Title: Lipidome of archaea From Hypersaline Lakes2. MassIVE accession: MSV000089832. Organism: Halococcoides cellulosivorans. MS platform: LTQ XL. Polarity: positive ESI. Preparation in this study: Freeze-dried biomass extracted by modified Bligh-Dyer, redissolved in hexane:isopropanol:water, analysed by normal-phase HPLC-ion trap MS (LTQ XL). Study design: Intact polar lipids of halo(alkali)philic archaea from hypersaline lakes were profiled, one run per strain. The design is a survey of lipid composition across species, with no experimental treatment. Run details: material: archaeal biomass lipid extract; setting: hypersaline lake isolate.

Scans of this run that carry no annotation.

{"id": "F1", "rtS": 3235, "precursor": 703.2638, "mz_array": [177.154, 221.249, 229.814, 313.288, 318.045, 341.997, 363.852, 385.930, 429.894, 473.677, 524.864, 590.951, 659.073, 681.490], "intensity_array": [22.9, 42.7, 19.2, 20.7, 37.8, 25.3, 26.0, 40.7, 32.1, 21.7, 41.3, 100.0, 54.1, 25.8]}

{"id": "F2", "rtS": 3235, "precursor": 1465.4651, "mz_array": [1213.048, 1293.233, 1311.810, 1312.622, 1313.964, 1342.584, 1405.330, 1406.036, 1436.511, 1441.699, 1445.201, 1457.681, 1462.546, 1463.633], "intensity_array": [15.7, 14.5, 16.1, 13.8, 14.6, 14.6, 100.0, 13.6, 15.9, 28.7, 13.2, 21.4, 79.9, 23.3]}

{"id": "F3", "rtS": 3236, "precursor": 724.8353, "mz_array": [221.186, 229.793, 251.849, 265.205, 339.232, 376.831, 383.345, 591.159, 672.007, 672.794, 694.268, 715.355, 715.990, 716.761], "intensity_array": [30.3, 18.4, 22.8, 18.2, 18.1, 16.8, 15.1, 100.0, 16.0, 15.6, 19.8, 20.8, 65.4, 38.8]}

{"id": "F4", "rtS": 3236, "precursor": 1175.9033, "mz_array": [300.332, 593.426, 594.446, 650.583, 818.555, 1097.722, 1128.203, 1129.457, 1131.369, 1132.093, 1147.440, 1161.710, 1172.636, 1173.447], "intensity_array": [12.1, 58.3, 15.2, 12.6, 12.9, 18.1, 100.0, 15.3, 9.1, 14.3, 30.4, 16.9, 9.4, 14.9]}

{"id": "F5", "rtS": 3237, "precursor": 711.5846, "mz_array": [177.114, 221.227, 273.804, 341.887, 357.249, 363.897, 385.896, 591.025, 591.676, 659.191, 681.687, 694.715, 702.994, 703.680], "intensity_array": [16.3, 24.5, 20.1, 26.7, 17.1, 25.2, 16.7, 59.5, 28.6, 30.2, 16.2, 19.9, 100.0, 46.1]}

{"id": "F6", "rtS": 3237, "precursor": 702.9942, "mz_array": [221.190, 229.738, 313.129, 320.058, 341.854, 353.377, 357.699, 364.270, 385.875, 524.626, 568.816, 591.001, 659.362, 662.051], "intensity_array": [21.5, 18.5, 19.3, 14.2, 29.7, 22.9, 17.5, 18.3, 20.6, 18.4, 19.8, 100.0, 29.0, 16.1]}

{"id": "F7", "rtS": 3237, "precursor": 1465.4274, "mz_array": [1212.875, 1292.229, 1311.956, 1313.028, 1314.962, 1315.967, 1387.537, 1405.358, 1406.732, 1430.115, 1436.513, 1444.877, 1445.983, 1462.422], "intensity_array": [9.4, 9.0, 15.3, 16.0, 14.1, 7.8, 8.3, 100.0, 13.4, 11.8, 19.0, 13.8, 13.7, 44.5]}

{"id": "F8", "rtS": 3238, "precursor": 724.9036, "mz_array": [177.145, 221.159, 251.794, 265.296, 309.260, 339.338, 398.821, 591.171, 592.128, 694.289, 707.470, 715.273, 716.028, 716.785], "intensity_array": [19.7, 24.9, 20.9, 14.8, 15.0, 19.9, 16.5, 100.0, 18.0, 22.6, 14.9, 25.8, 94.7, 37.4]}

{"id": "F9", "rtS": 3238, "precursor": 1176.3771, "mz_array": [593.303, 594.499, 737.497, 818.314, 1098.151, 1109.465, 1128.058, 1128.977, 1131.302, 1132.247, 1147.597, 1148.398, 1167.129, 1174.076], "intensity_array": [70.1, 28.6, 27.3, 17.4, 21.9, 18.9, 100.0, 21.7, 24.2, 18.1, 23.7, 18.5, 16.1, 40.3]}

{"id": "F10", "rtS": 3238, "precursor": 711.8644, "mz_array": [177.188, 221.173, 251.840, 273.880, 295.845, 341.919, 357.325, 363.993, 385.983, 590.926, 591.697, 659.247, 680.936, 703.276], "intensity_array": [8.1, 12.2, 8.6, 12.7, 7.6, 13.7, 8.0, 14.5, 9.4, 23.9, 19.7, 11.8, 7.7, 100.0]}

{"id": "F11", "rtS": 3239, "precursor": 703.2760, "mz_array": [229.735, 265.318, 313.241, 317.710, 319.940, 341.852, 363.873, 407.780, 524.778, 568.680, 582.202, 590.977, 591.643, 659.101], "intensity_array": [31.7, 22.3, 24.0, 23.3, 21.5, 24.0, 26.3, 21.7, 42.7, 22.8, 21.7, 100.0, 30.4, 59.8]}

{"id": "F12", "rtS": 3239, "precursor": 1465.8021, "mz_array": [1293.113, 1313.651, 1314.749, 1370.839, 1403.859, 1405.237, 1405.893, 1407.432, 1408.854, 1409.713, 1436.092, 1441.150, 1442.657, 1447.497], "intensity_array": [38.4, 37.5, 34.7, 49.4, 30.6, 62.3, 43.4, 37.5, 54.8, 100.0, 47.9, 35.0, 37.2, 38.4]}

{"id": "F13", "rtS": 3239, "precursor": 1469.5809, "mz_array": [1277.037, 1314.767, 1348.404, 1370.919, 1371.620, 1409.057, 1410.081, 1414.370, 1440.926, 1442.064, 1442.668, 1443.291, 1455.385, 1466.594], "intensity_array": [9.8, 13.9, 18.6, 14.8, 11.2, 45.0, 69.8, 10.3, 9.4, 100.0, 39.3, 33.7, 9.9, 12.1]}

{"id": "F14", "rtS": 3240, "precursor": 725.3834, "mz_array": [177.115, 221.182, 229.855, 273.871, 339.380, 590.926, 591.656, 672.293, 694.773, 706.858, 707.757, 714.985, 716.232, 717.254], "intensity_array": [9.2, 11.7, 7.6, 8.5, 8.6, 28.5, 28.8, 10.4, 8.7, 7.3, 9.4, 13.0, 100.0, 15.4]}

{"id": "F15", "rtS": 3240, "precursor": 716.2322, "mz_array": [273.825, 275.224, 326.227, 339.348, 354.961, 377.014, 448.770, 516.073, 591.011, 591.972, 662.698, 672.102, 674.887, 693.823], "intensity_array": [24.3, 19.4, 18.4, 33.7, 22.6, 36.2, 20.0, 17.7, 100.0, 33.3, 16.7, 37.5, 22.1, 38.6]}

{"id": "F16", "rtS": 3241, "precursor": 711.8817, "mz_array": [221.243, 251.754, 265.200, 313.296, 341.743, 357.226, 363.990, 385.721, 591.195, 592.188, 659.083, 681.797, 703.257, 704.261], "intensity_array": [12.5, 10.8, 10.6, 9.6, 8.7, 11.5, 14.7, 8.1, 38.7, 9.6, 8.7, 8.0, 100.0, 8.1]}

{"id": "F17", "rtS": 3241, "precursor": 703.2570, "mz_array": [221.251, 229.771, 273.735, 313.333, 341.792, 357.420, 363.973, 385.772, 407.958, 591.000, 591.665, 596.694, 659.092, 681.190], "intensity_array": [37.9, 50.1, 35.4, 24.9, 43.1, 21.6, 21.6, 19.1, 19.4, 100.0, 28.5, 16.4, 47.0, 37.2]}

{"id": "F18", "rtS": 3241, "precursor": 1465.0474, "mz_array": [1311.937, 1312.960, 1313.926, 1403.195, 1404.856, 1405.741, 1406.552, 1407.786, 1431.894, 1435.750, 1441.849, 1445.779, 1447.844, 1461.986], "intensity_array": [41.7, 30.0, 19.7, 24.4, 100.0, 40.0, 21.0, 22.4, 26.1, 26.8, 17.6, 20.7, 18.3, 93.0]}

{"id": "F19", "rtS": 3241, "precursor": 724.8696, "mz_array": [177.114, 221.171, 265.218, 273.700, 295.722, 399.023, 590.884, 591.691, 672.240, 694.790, 707.381, 714.246, 715.261, 716.251], "intensity_array": [17.1, 23.2, 16.2, 21.5, 26.8, 15.1, 58.7, 42.4, 20.9, 15.0, 16.3, 15.3, 35.6, 100.0]}

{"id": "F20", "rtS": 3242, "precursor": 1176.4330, "mz_array": [229.250, 593.430, 594.560, 650.374, 818.528, 1073.504, 1108.567, 1124.411, 1128.004, 1128.875, 1131.622, 1153.591, 1156.543, 1174.222], "intensity_array": [9.7, 42.9, 31.6, 9.6, 22.0, 11.2, 24.6, 13.4, 100.0, 13.7, 12.9, 10.9, 26.8, 41.4]}

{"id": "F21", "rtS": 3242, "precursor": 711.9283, "mz_array": [177.127, 221.135, 251.935, 265.183, 319.925, 341.976, 357.352, 385.941, 590.982, 591.742, 659.238, 694.725, 703.221, 704.260], "intensity_array": [10.2, 8.6, 10.4, 8.4, 7.3, 16.8, 7.6, 13.6, 30.5, 17.1, 13.7, 8.3, 100.0, 10.4]}

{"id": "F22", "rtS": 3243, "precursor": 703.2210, "mz_array": [242.941, 251.735, 265.198, 313.186, 319.749, 341.783, 357.126, 363.739, 386.093, 591.101, 593.144, 621.279, 659.373, 681.414], "intensity_array": [17.8, 23.9, 17.6, 17.0, 20.7, 25.1, 24.4, 30.1, 27.2, 100.0, 14.4, 12.0, 23.7, 25.8]}

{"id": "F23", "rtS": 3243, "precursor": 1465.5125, "mz_array": [1214.193, 1292.047, 1297.922, 1312.915, 1313.932, 1392.559, 1404.294, 1405.289, 1405.979, 1410.883, 1429.852, 1435.891, 1441.725, 1462.564], "intensity_array": [44.7, 27.1, 27.1, 95.7, 27.1, 26.5, 26.2, 100.0, 31.9, 28.8, 46.1, 32.9, 43.1, 64.6]}

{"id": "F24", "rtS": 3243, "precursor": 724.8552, "mz_array": [177.198, 221.125, 229.897, 251.844, 265.163, 339.316, 377.027, 591.116, 592.135, 672.210, 694.357, 715.253, 716.243, 717.156], "intensity_array": [14.0, 16.5, 13.3, 24.8, 14.4, 17.7, 15.0, 96.5, 15.2, 26.4, 22.3, 34.4, 100.0, 13.7]}

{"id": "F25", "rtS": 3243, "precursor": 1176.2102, "mz_array": [593.561, 737.546, 1097.785, 1110.490, 1115.823, 1128.167, 1132.136, 1134.819, 1136.578, 1145.344, 1155.289, 1160.054, 1160.887, 1173.980], "intensity_array": [31.4, 9.5, 17.7, 9.7, 20.3, 100.0, 30.8, 8.2, 10.8, 15.7, 26.8, 12.6, 25.4, 29.2]}

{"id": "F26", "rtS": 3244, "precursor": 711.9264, "mz_array": [221.234, 251.768, 295.847, 309.239, 313.306, 341.949, 357.296, 363.836, 386.036, 590.915, 591.675, 681.302, 702.999, 703.657], "intensity_array": [16.1, 15.4, 10.2, 10.4, 12.1, 16.0, 13.0, 10.0, 13.7, 37.3, 28.3, 18.8, 100.0, 58.7]}

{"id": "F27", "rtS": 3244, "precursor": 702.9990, "mz_array": [177.139, 221.227, 251.773, 320.317, 341.871, 357.387, 363.709, 385.674, 582.386, 591.040, 652.593, 659.233, 681.258, 682.520], "intensity_array": [17.5, 46.9, 34.1, 15.9, 43.0, 19.9, 32.0, 18.0, 18.0, 100.0, 17.6, 57.4, 42.3, 19.9]}

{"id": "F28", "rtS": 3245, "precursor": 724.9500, "mz_array": [177.212, 221.269, 229.876, 251.808, 273.879, 309.266, 377.035, 591.181, 592.250, 672.356, 694.129, 714.876, 716.112, 717.232], "intensity_array": [17.9, 18.1, 14.9, 19.8, 16.8, 14.7, 16.2, 80.2, 15.5, 18.5, 17.8, 17.6, 100.0, 14.4]}

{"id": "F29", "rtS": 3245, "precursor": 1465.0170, "mz_array": [1212.932, 1311.927, 1313.079, 1314.022, 1401.599, 1404.684, 1405.380, 1406.045, 1429.444, 1430.045, 1435.186, 1449.914, 1461.847, 1462.655], "intensity_array": [11.7, 13.7, 16.8, 13.2, 8.2, 100.0, 27.7, 14.9, 13.2, 8.5, 12.1, 16.4, 51.3, 17.4]}

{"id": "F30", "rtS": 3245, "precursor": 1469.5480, "mz_array": [1277.230, 1347.276, 1348.262, 1371.997, 1374.446, 1378.254, 1385.019, 1409.124, 1410.032, 1411.419, 1414.802, 1441.206, 1442.242, 1443.140], "intensity_array": [7.6, 9.6, 9.4, 13.4, 4.9, 5.0, 4.7, 20.9, 48.4, 11.3, 6.7, 5.9, 100.0, 11.0]}

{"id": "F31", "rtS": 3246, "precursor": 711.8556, "mz_array": [177.226, 221.259, 251.793, 273.735, 313.313, 342.015, 363.978, 385.945, 591.131, 659.706, 681.423, 694.685, 703.000, 703.752], "intensity_array": [12.7, 16.1, 12.6, 14.9, 12.1, 14.2, 20.6, 15.1, 64.1, 13.5, 19.4, 13.6, 100.0, 45.8]}

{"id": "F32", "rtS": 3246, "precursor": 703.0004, "mz_array": [199.246, 221.169, 251.719, 273.814, 313.372, 341.781, 353.336, 357.428, 363.878, 385.825, 407.944, 590.921, 591.538, 681.147], "intensity_array": [19.4, 44.6, 19.7, 35.2, 45.0, 41.5, 17.3, 35.2, 48.0, 24.8, 24.0, 100.0, 40.8, 26.8]}

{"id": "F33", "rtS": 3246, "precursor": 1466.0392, "mz_array": [959.505, 1311.571, 1312.940, 1372.060, 1393.383, 1404.632, 1406.000, 1433.783, 1442.157, 1442.965, 1445.649, 1455.552, 1463.252, 1464.267], "intensity_array": [18.5, 24.5, 20.8, 18.9, 33.4, 100.0, 37.2, 33.3, 95.9, 22.6, 71.5, 25.5, 46.0, 20.5]}

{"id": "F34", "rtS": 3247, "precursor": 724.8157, "mz_array": [177.069, 221.279, 229.780, 251.778, 273.828, 309.214, 355.004, 376.982, 591.147, 672.266, 694.258, 715.178, 716.278, 722.602], "intensity_array": [16.6, 16.9, 15.3, 21.1, 15.8, 14.2, 17.0, 16.2, 78.7, 12.8, 18.7, 32.3, 100.0, 13.1]}

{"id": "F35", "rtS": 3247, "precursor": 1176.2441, "mz_array": [593.473, 650.478, 818.559, 1005.828, 1093.820, 1128.041, 1131.214, 1132.207, 1147.320, 1157.073, 1157.791, 1158.905, 1166.505, 1174.328], "intensity_array": [25.7, 16.5, 10.4, 11.6, 9.6, 100.0, 10.7, 24.1, 19.0, 31.6, 9.8, 13.5, 13.5, 53.5]}

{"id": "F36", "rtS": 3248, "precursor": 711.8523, "mz_array": [177.100, 221.144, 251.792, 273.868, 313.363, 319.924, 342.108, 357.325, 363.919, 590.889, 591.641, 659.271, 680.966, 703.330], "intensity_array": [10.5, 9.6, 9.4, 8.9, 9.6, 8.5, 14.4, 9.9, 14.5, 28.3, 20.8, 15.8, 8.4, 100.0]}

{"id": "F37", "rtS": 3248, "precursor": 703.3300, "mz_array": [177.161, 207.778, 221.240, 229.849, 273.779, 313.305, 341.851, 357.180, 363.787, 385.887, 591.025, 591.650, 659.108, 680.987], "intensity_array": [20.9, 19.9, 20.6, 20.5, 28.8, 27.2, 35.2, 32.9, 22.8, 31.3, 100.0, 46.2, 69.8, 27.6]}

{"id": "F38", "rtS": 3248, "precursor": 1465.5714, "mz_array": [820.323, 1294.326, 1313.897, 1350.097, 1405.202, 1406.082, 1406.959, 1410.068, 1416.927, 1438.625, 1442.906, 1445.141, 1452.151, 1462.600], "intensity_array": [11.5, 12.5, 20.1, 12.7, 39.5, 11.9, 9.7, 13.6, 11.1, 72.3, 10.8, 10.5, 19.8, 100.0]}

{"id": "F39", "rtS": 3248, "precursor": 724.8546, "mz_array": [229.749, 273.850, 309.299, 339.349, 376.932, 560.055, 591.119, 592.125, 671.885, 694.276, 707.048, 715.092, 716.093, 716.790], "intensity_array": [16.5, 20.3, 22.2, 17.8, 21.7, 17.3, 100.0, 19.8, 17.2, 23.6, 23.1, 28.4, 70.4, 53.2]}

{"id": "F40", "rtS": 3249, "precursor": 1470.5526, "mz_array": [1347.609, 1348.512, 1362.135, 1371.974, 1408.501, 1410.156, 1412.436, 1414.140, 1415.249, 1419.380, 1442.541, 1443.346, 1462.944, 1468.383], "intensity_array": [20.7, 23.7, 23.7, 25.5, 21.6, 84.8, 27.8, 33.9, 38.3, 21.7, 100.0, 66.0, 18.6, 43.2]}

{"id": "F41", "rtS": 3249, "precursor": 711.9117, "mz_array": [177.206, 221.166, 265.179, 273.815, 341.948, 357.258, 363.733, 385.989, 591.156, 592.044, 659.642, 681.239, 694.090, 703.234], "intensity_array": [7.4, 10.8, 7.8, 9.0, 11.3, 10.0, 7.6, 7.0, 38.5, 6.6, 8.6, 12.7, 10.8, 100.0]}

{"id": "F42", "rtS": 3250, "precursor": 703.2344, "mz_array": [177.214, 221.210, 251.862, 265.298, 309.198, 313.369, 317.717, 341.981, 357.308, 386.172, 590.913, 591.706, 681.104, 692.249], "intensity_array": [21.1, 44.1, 30.5, 20.3, 32.4, 30.2, 22.8, 43.1, 36.1, 26.7, 100.0, 51.3, 27.5, 33.5]}

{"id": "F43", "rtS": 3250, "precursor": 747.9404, "mz_array": [221.225, 251.855, 341.350, 353.287, 355.771, 377.998, 473.219, 612.954, 613.665, 717.835, 730.406, 738.473, 739.404, 745.700], "intensity_array": [18.9, 21.3, 13.7, 12.7, 12.4, 26.2, 33.1, 31.8, 27.5, 18.9, 19.0, 31.9, 100.0, 13.2]}

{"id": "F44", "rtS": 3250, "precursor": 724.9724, "mz_array": [221.248, 229.761, 251.866, 273.737, 309.343, 339.277, 421.109, 591.160, 592.197, 694.329, 706.758, 707.910, 715.972, 716.707], "intensity_array": [24.2, 21.9, 29.3, 29.6, 16.0, 16.5, 18.0, 100.0, 26.0, 20.1, 21.6, 19.8, 98.4, 56.6]}

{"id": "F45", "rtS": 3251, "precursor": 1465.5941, "mz_array": [674.902, 1292.156, 1298.283, 1315.031, 1351.412, 1405.574, 1406.188, 1436.988, 1442.247, 1447.058, 1455.161, 1462.371, 1463.250, 1463.881], "intensity_array": [18.9, 28.6, 21.4, 22.9, 26.2, 100.0, 49.7, 24.6, 27.4, 28.4, 15.0, 65.0, 17.7, 14.3]}

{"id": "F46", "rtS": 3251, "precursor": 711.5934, "mz_array": [221.143, 251.869, 273.828, 313.359, 341.944, 363.916, 385.945, 590.905, 591.658, 659.283, 681.266, 694.466, 703.039, 703.785], "intensity_array": [19.8, 21.1, 21.2, 18.1, 22.6, 23.9, 28.4, 57.7, 36.1, 29.4, 22.8, 17.3, 100.0, 41.8]}

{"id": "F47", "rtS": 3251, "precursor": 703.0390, "mz_array": [251.734, 265.313, 295.897, 309.101, 311.303, 313.237, 319.807, 357.364, 363.764, 591.043, 591.775, 659.184, 681.029, 692.880], "intensity_array": [37.5, 26.6, 23.3, 25.3, 23.0, 23.3, 48.6, 32.7, 27.4, 100.0, 34.1, 68.5, 28.9, 22.4]}

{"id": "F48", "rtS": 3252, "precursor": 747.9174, "mz_array": [177.177, 221.231, 229.802, 251.721, 273.712, 355.813, 377.803, 385.363, 473.173, 613.208, 738.189, 739.080, 739.762, 745.837], "intensity_array": [25.8, 25.3, 22.9, 22.6, 24.5, 34.3, 26.6, 31.1, 49.3, 100.0, 32.3, 90.6, 64.6, 23.3]}

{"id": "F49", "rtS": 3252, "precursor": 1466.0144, "mz_array": [1219.493, 1245.773, 1251.090, 1316.373, 1351.021, 1356.242, 1371.137, 1391.780, 1405.653, 1409.320, 1415.632, 1442.291, 1446.471, 1463.197], "intensity_array": [44.4, 44.3, 28.9, 43.9, 54.4, 69.5, 35.0, 56.5, 100.0, 68.8, 52.7, 66.8, 99.4, 88.9]}

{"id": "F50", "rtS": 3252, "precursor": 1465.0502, "mz_array": [1185.803, 1297.781, 1312.735, 1313.816, 1318.380, 1328.114, 1364.763, 1371.190, 1405.023, 1407.703, 1443.174, 1456.330, 1458.319, 1462.957], "intensity_array": [9.4, 10.7, 18.7, 17.1, 10.0, 11.2, 9.1, 13.7, 100.0, 10.5, 9.3, 9.4, 10.2, 15.0]}

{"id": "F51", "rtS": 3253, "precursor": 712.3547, "mz_array": [177.155, 221.227, 273.925, 313.362, 341.933, 357.265, 363.969, 591.202, 592.170, 659.244, 693.745, 694.908, 703.268, 704.205], "intensity_array": [5.7, 8.1, 7.2, 6.8, 7.4, 5.9, 9.5, 28.1, 6.7, 10.4, 5.1, 6.8, 100.0, 12.6]}

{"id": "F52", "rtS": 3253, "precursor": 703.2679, "mz_array": [221.278, 229.893, 265.216, 273.828, 313.286, 341.790, 357.266, 363.775, 385.921, 568.751, 591.098, 592.317, 659.210, 681.286], "intensity_array": [17.6, 33.1, 21.6, 17.5, 16.1, 24.2, 21.4, 23.7, 17.2, 18.6, 100.0, 16.1, 28.2, 26.4]}

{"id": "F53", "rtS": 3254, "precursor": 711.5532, "mz_array": [221.203, 229.876, 251.726, 265.255, 273.855, 341.929, 357.201, 364.061, 385.985, 591.170, 659.201, 681.321, 703.085, 703.821], "intensity_array": [13.7, 15.9, 15.8, 13.7, 15.2, 18.7, 14.6, 16.1, 13.9, 71.1, 17.2, 26.8, 100.0, 28.5]}

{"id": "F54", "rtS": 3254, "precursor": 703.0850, "mz_array": [177.167, 221.031, 326.397, 341.958, 357.371, 363.849, 385.906, 405.758, 569.056, 590.947, 591.652, 614.939, 659.264, 681.004], "intensity_array": [58.5, 43.3, 46.0, 56.2, 44.5, 54.4, 47.3, 58.2, 69.0, 40.8, 38.7, 44.4, 100.0, 37.8]}

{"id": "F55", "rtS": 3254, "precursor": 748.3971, "mz_array": [177.184, 221.174, 377.738, 385.244, 399.982, 473.264, 613.173, 695.195, 696.512, 717.138, 717.789, 738.402, 739.253, 740.346], "intensity_array": [9.6, 14.4, 11.5, 11.1, 8.7, 16.9, 37.3, 14.8, 8.6, 9.6, 10.8, 17.9, 100.0, 13.7]}

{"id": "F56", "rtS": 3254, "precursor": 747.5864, "mz_array": [221.208, 251.827, 265.129, 295.870, 341.320, 355.683, 378.085, 385.333, 399.696, 473.254, 612.985, 613.612, 695.183, 739.282], "intensity_array": [22.9, 26.5, 29.1, 23.1, 24.3, 26.7, 28.1, 25.1, 24.2, 42.6, 63.6, 58.2, 43.6, 100.0]}

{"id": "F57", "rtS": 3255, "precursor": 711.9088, "mz_array": [177.146, 221.173, 251.829, 265.155, 342.004, 357.435, 363.787, 590.915, 591.702, 659.321, 681.048, 694.035, 701.729, 703.241], "intensity_array": [8.8, 8.2, 14.4, 10.0, 16.8, 8.9, 14.9, 20.5, 27.9, 15.8, 10.2, 10.8, 7.9, 100.0]}

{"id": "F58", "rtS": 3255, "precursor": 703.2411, "mz_array": [251.724, 265.307, 295.728, 341.788, 364.018, 386.141, 524.518, 568.852, 577.326, 582.365, 590.992, 659.249, 679.305, 681.224], "intensity_array": [22.2, 14.2, 17.6, 34.6, 27.6, 24.7, 16.8, 28.9, 20.9, 13.2, 100.0, 24.4, 14.3, 20.9]}

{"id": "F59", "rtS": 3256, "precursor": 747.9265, "mz_array": [177.223, 221.162, 251.850, 265.195, 341.390, 355.905, 378.110, 385.322, 473.261, 613.222, 695.214, 717.806, 738.249, 739.289], "intensity_array": [17.7, 19.0, 19.5, 14.7, 16.0, 18.5, 23.3, 17.0, 25.8, 72.5, 24.0, 14.6, 14.1, 100.0]}

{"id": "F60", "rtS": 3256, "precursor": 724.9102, "mz_array": [177.187, 221.166, 229.867, 251.749, 383.390, 398.872, 591.185, 663.561, 672.222, 694.806, 707.711, 714.302, 715.210, 716.238], "intensity_array": [20.1, 22.3, 20.3, 24.6, 14.5, 15.4, 81.2, 14.1, 20.2, 14.1, 30.4, 16.4, 32.4, 100.0]}

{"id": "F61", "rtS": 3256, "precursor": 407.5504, "mz_array": [360.353, 361.392, 362.444], "intensity_array": [100.0, 24.6, 4.3]}

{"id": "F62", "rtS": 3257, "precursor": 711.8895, "mz_array": [177.175, 221.221, 273.984, 341.956, 357.314, 363.740, 386.041, 590.930, 591.657, 659.309, 681.262, 701.298, 702.456, 703.273], "intensity_array": [8.5, 9.7, 8.2, 12.5, 11.0, 11.9, 11.1, 28.6, 22.5, 10.0, 11.6, 11.3, 14.9, 100.0]}

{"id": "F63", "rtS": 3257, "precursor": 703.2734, "mz_array": [177.127, 238.274, 265.279, 309.263, 341.887, 363.748, 385.957, 429.777, 591.153, 627.982, 659.277, 681.293, 682.047, 694.887], "intensity_array": [9.0, 9.7, 23.9, 10.8, 26.0, 15.4, 18.1, 9.3, 100.0, 12.8, 38.9, 20.7, 16.7, 10.7]}

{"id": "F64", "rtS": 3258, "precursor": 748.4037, "mz_array": [221.252, 273.755, 341.332, 355.815, 377.999, 385.417, 400.022, 473.261, 613.127, 695.206, 738.171, 739.081, 739.716, 740.432], "intensity_array": [18.1, 14.3, 14.5, 16.4, 17.8, 15.1, 16.6, 19.5, 55.5, 22.9, 31.8, 100.0, 48.1, 15.1]}

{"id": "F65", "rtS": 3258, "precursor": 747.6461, "mz_array": [177.152, 265.179, 273.760, 341.324, 355.789, 377.987, 385.300, 473.187, 613.238, 694.850, 717.297, 738.161, 739.080, 739.685], "intensity_array": [23.3, 26.0, 21.6, 21.7, 25.9, 32.2, 21.9, 30.7, 100.0, 23.5, 33.9, 36.2, 93.5, 27.2]}

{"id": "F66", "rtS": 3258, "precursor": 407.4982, "mz_array": [360.398, 362.420], "intensity_array": [100.0, 3.3]}

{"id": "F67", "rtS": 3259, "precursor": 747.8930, "mz_array": [221.259, 229.750, 251.768, 273.843, 355.928, 378.120, 473.221, 612.906, 613.645, 695.225, 716.977, 717.763, 738.344, 739.274], "intensity_array": [23.3, 17.2, 29.7, 18.7, 28.2, 25.8, 16.6, 41.1, 39.2, 31.3, 18.8, 20.9, 25.3, 100.0]}

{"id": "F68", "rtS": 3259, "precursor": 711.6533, "mz_array": [177.197, 221.231, 341.947, 363.756, 385.910, 591.178, 592.143, 659.184, 681.844, 693.854, 694.714, 701.053, 701.877, 703.222], "intensity_array": [12.4, 14.9, 14.3, 10.2, 10.7, 52.7, 11.9, 16.9, 11.7, 11.0, 15.2, 13.7, 13.8, 100.0]}

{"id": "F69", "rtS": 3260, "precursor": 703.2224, "mz_array": [177.083, 251.821, 265.172, 273.780, 313.342, 341.873, 357.423, 363.939, 385.834, 568.965, 590.992, 648.084, 659.151, 680.996], "intensity_array": [27.2, 17.0, 31.7, 18.2, 22.6, 18.0, 17.7, 28.7, 28.8, 19.8, 100.0, 26.4, 37.3, 31.1]}

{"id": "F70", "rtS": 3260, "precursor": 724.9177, "mz_array": [221.143, 273.709, 295.675, 398.931, 451.155, 590.854, 591.557, 672.189, 694.885, 705.922, 707.280, 708.300, 715.234, 716.359], "intensity_array": [17.4, 12.1, 11.5, 11.6, 9.8, 36.7, 27.6, 23.1, 10.5, 9.9, 16.6, 12.2, 14.4, 100.0]}

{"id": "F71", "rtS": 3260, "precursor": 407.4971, "mz_array": [360.446], "intensity_array": [100.0]}

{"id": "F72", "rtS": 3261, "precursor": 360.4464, "mz_array": [133.105, 273.233, 289.190, 299.367, 304.360, 320.023, 332.769], "intensity_array": [100.0, 60.0, 87.9, 33.3, 63.7, 42.9, 86.4]}

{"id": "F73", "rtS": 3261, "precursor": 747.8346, "mz_array": [177.099, 221.117, 251.795, 355.785, 378.089, 385.328, 613.148, 614.265, 695.167, 717.020, 730.853, 737.996, 739.032, 739.758], "intensity_array": [27.0, 25.3, 34.7, 26.2, 29.0, 23.2, 81.6, 24.2, 33.0, 23.7, 23.4, 32.6, 100.0, 51.9]}

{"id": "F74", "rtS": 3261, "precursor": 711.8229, "mz_array": [177.141, 221.171, 251.802, 341.936, 357.383, 386.044, 590.912, 591.657, 659.249, 681.175, 694.271, 701.211, 702.981, 703.825], "intensity_array": [13.2, 18.3, 16.3, 21.4, 15.9, 18.4, 32.6, 30.3, 24.4, 22.0, 20.8, 27.6, 100.0, 34.2]}

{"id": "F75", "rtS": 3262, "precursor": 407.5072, "mz_array": [360.410, 361.422], "intensity_array": [100.0, 23.9]}

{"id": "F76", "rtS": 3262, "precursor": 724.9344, "mz_array": [177.211, 221.143, 273.816, 295.771, 376.936, 398.939, 591.199, 663.623, 672.243, 694.134, 707.331, 714.984, 716.228, 717.206], "intensity_array": [20.3, 18.4, 22.9, 15.9, 22.1, 18.0, 100.0, 15.6, 28.0, 15.7, 18.1, 21.4, 93.1, 16.3]}

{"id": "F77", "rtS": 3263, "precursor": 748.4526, "mz_array": [177.164, 221.198, 309.257, 355.810, 385.343, 399.670, 473.125, 613.182, 695.337, 717.242, 730.771, 738.132, 739.175, 739.810], "intensity_array": [14.3, 13.8, 11.5, 15.3, 11.7, 11.6, 13.4, 50.7, 14.5, 18.1, 13.0, 27.8, 100.0, 42.6]}

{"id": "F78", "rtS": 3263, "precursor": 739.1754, "mz_array": [221.219, 238.229, 265.115, 273.701, 295.769, 309.312, 355.835, 399.768, 508.969, 604.632, 613.125, 695.328, 716.928, 723.587], "intensity_array": [17.7, 19.8, 20.3, 26.1, 17.9, 17.7, 26.5, 28.9, 17.1, 34.1, 100.0, 18.0, 26.6, 29.5]}

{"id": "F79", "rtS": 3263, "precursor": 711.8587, "mz_array": [221.264, 229.862, 265.269, 313.274, 341.957, 357.209, 363.760, 591.260, 659.080, 681.276, 694.644, 700.954, 701.778, 703.183], "intensity_array": [9.8, 8.9, 10.9, 10.3, 11.2, 9.4, 10.0, 46.0, 9.9, 9.0, 14.1, 17.0, 18.1, 100.0]}

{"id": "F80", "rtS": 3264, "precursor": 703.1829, "mz_array": [251.812, 273.795, 313.365, 339.826, 341.852, 363.730, 428.498, 524.702, 547.312, 569.628, 591.133, 635.003, 679.413, 680.922], "intensity_array": [17.2, 35.8, 30.5, 14.1, 35.3, 22.9, 12.7, 15.2, 22.1, 14.9, 100.0, 14.4, 28.4, 35.1]}

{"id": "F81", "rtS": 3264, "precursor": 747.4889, "mz_array": [177.132, 221.192, 265.184, 273.775, 295.756, 309.299, 355.732, 377.950, 385.251, 613.176, 694.889, 730.719, 738.216, 739.220], "intensity_array": [29.7, 28.0, 19.9, 28.5, 21.0, 20.8, 21.9, 26.6, 22.5, 100.0, 20.9, 22.8, 40.1, 87.3]}

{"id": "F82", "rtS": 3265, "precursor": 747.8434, "mz_array": [177.202, 221.185, 251.791, 265.220, 355.794, 385.281, 473.217, 613.197, 695.106, 717.531, 730.582, 737.994, 738.995, 739.746], "intensity_array": [18.7, 33.8, 19.8, 18.9, 22.6, 18.7, 20.2, 82.8, 30.6, 29.5, 19.0, 35.7, 100.0, 35.7]}

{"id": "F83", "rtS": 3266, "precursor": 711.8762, "mz_array": [177.110, 221.244, 251.795, 342.000, 363.806, 385.964, 591.111, 681.183, 693.082, 694.314, 701.263, 702.373, 703.049, 703.704], "intensity_array": [15.6, 15.9, 16.9, 20.9, 16.1, 19.8, 67.4, 19.5, 16.4, 31.4, 50.8, 20.8, 100.0, 65.4]}

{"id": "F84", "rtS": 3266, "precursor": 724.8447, "mz_array": [177.222, 221.261, 251.897, 341.175, 354.977, 591.055, 672.794, 694.426, 705.658, 706.971, 707.695, 715.241, 716.067, 716.812], "intensity_array": [31.7, 26.2, 21.6, 22.4, 22.6, 94.1, 21.7, 24.3, 29.1, 24.1, 48.7, 31.9, 100.0, 52.4]}

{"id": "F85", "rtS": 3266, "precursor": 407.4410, "mz_array": [360.415, 361.390, 362.442], "intensity_array": [100.0, 23.8, 3.9]}

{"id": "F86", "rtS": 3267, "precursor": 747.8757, "mz_array": [177.168, 221.107, 229.851, 251.879, 265.090, 341.359, 355.767, 377.971, 385.318, 613.193, 695.170, 717.186, 738.284, 739.219], "intensity_array": [21.2, 26.9, 14.6, 23.3, 20.2, 14.3, 17.8, 22.4, 18.8, 83.5, 25.1, 23.4, 56.5, 100.0]}

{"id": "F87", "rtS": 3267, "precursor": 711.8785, "mz_array": [177.127, 221.236, 273.879, 341.772, 357.272, 363.891, 591.166, 681.226, 693.196, 694.353, 701.074, 701.724, 703.008, 703.735], "intensity_array": [15.0, 17.9, 18.3, 14.2, 17.9, 17.9, 73.6, 19.7, 19.4, 45.0, 43.0, 33.8, 100.0, 65.3]}

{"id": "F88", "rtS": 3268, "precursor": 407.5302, "mz_array": [150.998, 195.236, 225.228, 239.266, 318.240, 339.283, 348.263, 363.333, 370.053, 372.789, 388.479, 389.203, 391.424, 400.016], "intensity_array": [20.1, 17.3, 13.8, 41.3, 15.0, 35.7, 20.5, 22.2, 18.8, 14.0, 24.8, 46.4, 100.0, 55.0]}

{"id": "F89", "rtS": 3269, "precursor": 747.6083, "mz_array": [177.083, 221.205, 229.843, 273.808, 355.859, 378.186, 399.990, 613.171, 614.118, 695.295, 717.039, 737.951, 738.977, 739.723], "intensity_array": [26.8, 36.9, 34.9, 24.0, 30.5, 29.0, 22.6, 100.0, 25.0, 23.4, 23.8, 45.4, 91.6, 32.8]}

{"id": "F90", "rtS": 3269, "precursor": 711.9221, "mz_array": [177.175, 221.126, 265.223, 273.821, 341.965, 364.029, 591.168, 659.336, 681.136, 693.218, 694.389, 700.990, 701.822, 703.194], "intensity_array": [9.9, 12.6, 10.5, 12.2, 15.3, 11.4, 34.4, 15.9, 13.3, 12.4, 27.6, 34.9, 23.9, 100.0]}

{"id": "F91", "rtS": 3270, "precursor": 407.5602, "mz_array": [360.331, 361.404, 362.444], "intensity_array": [100.0, 25.8, 3.2]}
